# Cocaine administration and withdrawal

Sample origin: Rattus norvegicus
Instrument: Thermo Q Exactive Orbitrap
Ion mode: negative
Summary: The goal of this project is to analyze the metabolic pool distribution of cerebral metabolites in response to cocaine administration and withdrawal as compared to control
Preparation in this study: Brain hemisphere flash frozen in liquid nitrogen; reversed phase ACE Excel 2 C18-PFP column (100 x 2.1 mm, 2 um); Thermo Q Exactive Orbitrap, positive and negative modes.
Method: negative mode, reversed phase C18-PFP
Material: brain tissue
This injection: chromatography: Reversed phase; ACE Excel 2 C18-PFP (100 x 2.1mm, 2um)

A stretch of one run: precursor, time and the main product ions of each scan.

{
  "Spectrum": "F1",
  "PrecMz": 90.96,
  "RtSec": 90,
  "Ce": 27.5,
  "mz": [59.01,70.92,89.00,90.91],
  "intensity": [6,8,3,100]
}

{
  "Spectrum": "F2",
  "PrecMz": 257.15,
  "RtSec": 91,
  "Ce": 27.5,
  "mz": [151.96,166.97,167.99,209.03,215.97],
  "intensity": [4,100,8,6,4]
}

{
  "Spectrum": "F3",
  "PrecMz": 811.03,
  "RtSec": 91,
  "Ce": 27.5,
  "mz": [405.09],
  "intensity": [100]
}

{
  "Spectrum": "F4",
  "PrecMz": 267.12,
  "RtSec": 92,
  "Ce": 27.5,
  "mz": [135.00],
  "intensity": [100]
}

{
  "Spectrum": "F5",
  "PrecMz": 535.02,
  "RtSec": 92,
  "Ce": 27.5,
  "mz": [267.08],
  "intensity": [100]
}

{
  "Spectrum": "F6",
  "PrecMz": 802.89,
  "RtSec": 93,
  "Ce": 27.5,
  "mz": [267.10,534.49,535.12],
  "intensity": [77,25,100]
}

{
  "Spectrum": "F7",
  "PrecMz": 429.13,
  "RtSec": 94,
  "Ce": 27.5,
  "mz": [134.98,136.05],
  "intensity": [100,2]
}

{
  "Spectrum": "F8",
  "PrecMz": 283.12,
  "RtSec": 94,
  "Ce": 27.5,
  "mz": [150.89,152.06],
  "intensity": [100,5]
}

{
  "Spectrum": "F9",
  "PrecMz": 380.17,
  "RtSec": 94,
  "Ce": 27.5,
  "mz": [146.01,200.12,263.13,290.15,308.12,309.20,362.06,363.12],
  "intensity": [2,3,6,4,100,11,22,3]
}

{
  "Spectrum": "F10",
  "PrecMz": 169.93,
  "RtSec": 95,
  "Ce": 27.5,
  "mz": [58.02,67.06,108.09,125.26,126.04,127.93,142.02,170.06],
  "intensity": [3,13,3,6,65,100,15,2]
}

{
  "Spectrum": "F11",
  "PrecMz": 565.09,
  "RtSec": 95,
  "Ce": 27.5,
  "mz": [282.09],
  "intensity": [100]
}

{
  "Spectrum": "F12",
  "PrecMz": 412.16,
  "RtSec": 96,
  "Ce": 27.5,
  "mz": [127.96,134.98,283.04,284.11],
  "intensity": [9,31,100,3]
}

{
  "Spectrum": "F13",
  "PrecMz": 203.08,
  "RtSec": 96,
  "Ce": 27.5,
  "mz": [96.90,120.89,122.94,158.99,160.00,173.01,174.03,185.03,202.93],
  "intensity": [5,4,46,3,6,100,7,2,7]
}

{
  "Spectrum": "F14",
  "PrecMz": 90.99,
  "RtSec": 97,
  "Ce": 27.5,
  "mz": [58.94,70.86,89.01,90.93],
  "intensity": [5,9,3,100]
}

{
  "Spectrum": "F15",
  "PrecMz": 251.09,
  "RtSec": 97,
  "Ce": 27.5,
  "mz": [121.03,134.95,135.99,160.99,207.11,233.04],
  "intensity": [6,100,5,6,2,4]
}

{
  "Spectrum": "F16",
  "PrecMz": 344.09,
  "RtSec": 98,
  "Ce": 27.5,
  "mz": [189.99,233.84,282.09,285.16,300.05,302.09,303.15,325.97],
  "intensity": [26,6,14,3,100,7,2,9]
}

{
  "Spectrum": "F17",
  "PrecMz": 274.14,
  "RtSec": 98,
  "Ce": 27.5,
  "mz": [173.13,230.07],
  "intensity": [11,100]
}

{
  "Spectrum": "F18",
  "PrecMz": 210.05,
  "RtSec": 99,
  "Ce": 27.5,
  "mz": [192.19],
  "intensity": [100]
}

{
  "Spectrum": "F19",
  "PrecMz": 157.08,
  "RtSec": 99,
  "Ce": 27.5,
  "mz": [114.95,156.98],
  "intensity": [100,47]
}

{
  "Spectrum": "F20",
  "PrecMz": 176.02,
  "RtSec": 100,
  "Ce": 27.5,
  "mz": [120.14,129.02,131.10,132.10,147.02,148.00,155.00,156.92,175.97],
  "intensity": [1,1,1,1,2,6,1,1,100]
}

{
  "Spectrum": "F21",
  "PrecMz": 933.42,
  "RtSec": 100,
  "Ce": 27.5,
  "mz": [743.32,744.37,761.41,841.31,897.36,898.35,915.36,916.38],
  "intensity": [7,3,3,2,5,3,100,38]
}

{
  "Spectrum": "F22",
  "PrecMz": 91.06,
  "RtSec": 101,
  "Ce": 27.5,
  "mz": [58.97,71.00,88.91,91.03],
  "intensity": [5,9,3,100]
}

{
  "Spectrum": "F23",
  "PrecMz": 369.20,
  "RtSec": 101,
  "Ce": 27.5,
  "mz": [158.10,169.02,180.98,199.07,202.04,211.05,217.02,231.19,241.06,242.97,249.14,261.02,271.01,279.13,289.17,296.20,307.07,309.15,352.03],
  "intensity": [4,12,20,62,61,9,3,4,3,63,19,47,20,19,4,12,4,5,100]
}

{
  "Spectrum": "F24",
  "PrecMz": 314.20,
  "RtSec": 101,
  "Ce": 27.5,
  "mz": [270.06,271.23],
  "intensity": [100,4]
}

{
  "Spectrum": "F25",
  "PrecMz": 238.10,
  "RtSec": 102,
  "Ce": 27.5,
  "mz": [194.00,194.96],
  "intensity": [100,3]
}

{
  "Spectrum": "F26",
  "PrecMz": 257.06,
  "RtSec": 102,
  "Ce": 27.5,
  "mz": [99.99,123.91,124.99,136.99,138.96,141.90,166.93,194.16,195.07,196.08,212.09,214.09,238.11,239.03,240.06],
  "intensity": [6,11,100,7,6,4,20,9,3,14,3,23,37,6,43]
}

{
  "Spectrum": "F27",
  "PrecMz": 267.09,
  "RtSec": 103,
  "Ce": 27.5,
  "mz": [134.88,150.96,151.96,177.12,221.91],
  "intensity": [3,100,6,4,3]
}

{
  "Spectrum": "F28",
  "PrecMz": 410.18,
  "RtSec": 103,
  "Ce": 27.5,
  "mz": [229.05,273.02,290.05,291.13,349.16,375.19,392.13,393.18,394.23],
  "intensity": [5,8,100,5,6,3,21,95,5]
}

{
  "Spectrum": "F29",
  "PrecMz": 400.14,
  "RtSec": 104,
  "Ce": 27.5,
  "mz": [194.07,238.12,356.20,380.99,382.08],
  "intensity": [60,2,100,2,2]
}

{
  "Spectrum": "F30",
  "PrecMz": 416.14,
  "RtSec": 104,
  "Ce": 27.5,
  "mz": [124.93,125.96,142.11,147.06,157.97,176.04,205.98,218.06,223.10,229.90,231.00,272.99,290.03,354.36,372.22,373.20,374.17,375.21,397.46,398.32,399.17],
  "intensity": [100,3,4,2,4,8,5,5,9,32,2,4,29,2,5,34,31,3,4,4,16]
}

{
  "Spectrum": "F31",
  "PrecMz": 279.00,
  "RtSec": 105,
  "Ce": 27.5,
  "mz": [143.99,159.96,235.06,261.10],
  "intensity": [5,100,6,7]
}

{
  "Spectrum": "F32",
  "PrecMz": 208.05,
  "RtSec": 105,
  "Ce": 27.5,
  "mz": [108.91,109.98,166.02,190.00,207.97],
  "intensity": [100,4,21,2,16]
}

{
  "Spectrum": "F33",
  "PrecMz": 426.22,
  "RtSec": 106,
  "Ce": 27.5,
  "mz": [128.98,134.94,136.10,157.93,175.95,218.11,229.94,283.07,290.00,291.14,347.25,384.19,385.09],
  "intensity": [3,100,6,18,3,10,23,3,57,7,4,13,3]
}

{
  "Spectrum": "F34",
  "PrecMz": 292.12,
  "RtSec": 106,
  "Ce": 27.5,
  "mz": [101.01,130.08,161.01,172.13,201.97,214.23,231.96,244.11,273.93],
  "intensity": [5,14,6,4,100,3,10,37,7]
}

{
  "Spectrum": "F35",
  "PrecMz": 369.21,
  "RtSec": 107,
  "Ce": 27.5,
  "mz": [169.16,181.09,199.06,201.95,211.12,217.15,241.21,243.04,249.00,261.08,271.25,279.05,296.14,309.10,352.10],
  "intensity": [8,10,36,31,5,3,2,28,10,24,8,10,5,4,100]
}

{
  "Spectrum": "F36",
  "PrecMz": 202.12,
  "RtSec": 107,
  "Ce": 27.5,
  "mz": [129.98],
  "intensity": [100]
}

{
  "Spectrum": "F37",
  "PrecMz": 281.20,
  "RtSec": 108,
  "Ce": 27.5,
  "mz": [134.90,135.88,191.09,200.98,231.12,249.04,263.03],
  "intensity": [100,6,7,5,2,9,7]
}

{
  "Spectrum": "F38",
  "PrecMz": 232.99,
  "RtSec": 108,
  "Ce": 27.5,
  "mz": [80.90,96.94,152.96,154.09],
  "intensity": [4,3,100,6]
}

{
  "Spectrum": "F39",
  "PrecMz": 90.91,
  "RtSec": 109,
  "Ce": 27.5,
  "mz": [59.01,70.99,89.01,90.92],
  "intensity": [6,5,4,100]
}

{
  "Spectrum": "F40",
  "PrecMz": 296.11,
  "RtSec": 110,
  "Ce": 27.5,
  "mz": [132.92,149.94,151.05,164.11,191.07,205.95,263.97,278.16],
  "intensity": [9,100,7,6,3,13,5,4]
}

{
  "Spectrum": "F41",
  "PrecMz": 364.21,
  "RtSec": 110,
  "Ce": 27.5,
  "mz": [217.15,277.09,278.14],
  "intensity": [2,100,9]
}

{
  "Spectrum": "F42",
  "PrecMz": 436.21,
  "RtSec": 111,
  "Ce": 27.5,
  "mz": [274.12,275.12,302.14,316.26,346.12,347.19,358.22,376.18,392.14,400.21,417.16,418.16,419.14],
  "intensity": [13,3,4,5,100,10,2,11,8,4,3,12,2]
}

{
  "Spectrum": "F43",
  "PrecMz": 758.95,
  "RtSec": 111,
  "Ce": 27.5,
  "mz": [406.17,426.34,582.91,685.62,697.37,701.37,710.44,714.10,714.98,719.24,728.10,729.10,731.82,735.09,737.09,740.80,741.56,749.85,750.51],
  "intensity": [2,5,4,5,3,3,5,3,5,30,61,7,3,3,10,100,96,51,8]
}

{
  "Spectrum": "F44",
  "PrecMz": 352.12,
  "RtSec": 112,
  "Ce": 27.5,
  "mz": [308.04,309.10,334.08],
  "intensity": [100,4,3]
}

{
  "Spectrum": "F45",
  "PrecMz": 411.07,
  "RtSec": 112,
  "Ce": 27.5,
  "mz": [127.96,134.02,281.35,282.07,367.13],
  "intensity": [100,70,4,12,2]
}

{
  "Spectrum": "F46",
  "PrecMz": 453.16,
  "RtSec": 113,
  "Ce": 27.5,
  "mz": [187.12,213.02,221.13,231.08,337.23,343.16,434.19,435.22],
  "intensity": [3,4,8,100,8,3,3,7]
}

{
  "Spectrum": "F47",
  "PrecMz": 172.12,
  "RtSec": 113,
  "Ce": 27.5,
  "mz": [153.26,154.07,172.03],
  "intensity": [3,100,18]
}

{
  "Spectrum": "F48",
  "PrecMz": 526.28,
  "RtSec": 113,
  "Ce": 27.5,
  "mz": [308.11,379.25,439.19,440.24],
  "intensity": [8,4,100,17]
}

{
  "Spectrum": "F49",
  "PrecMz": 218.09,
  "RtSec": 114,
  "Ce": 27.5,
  "mz": [174.06,175.03],
  "intensity": [100,6]
}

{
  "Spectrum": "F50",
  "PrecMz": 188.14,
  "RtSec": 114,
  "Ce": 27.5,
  "mz": [73.83,99.94,116.05,126.09,143.16,143.97,169.94,188.02],
  "intensity": [3,8,27,5,14,100,5,10]
}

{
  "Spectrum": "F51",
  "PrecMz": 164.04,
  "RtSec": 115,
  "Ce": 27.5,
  "mz": [147.02,164.04],
  "intensity": [100,43]
}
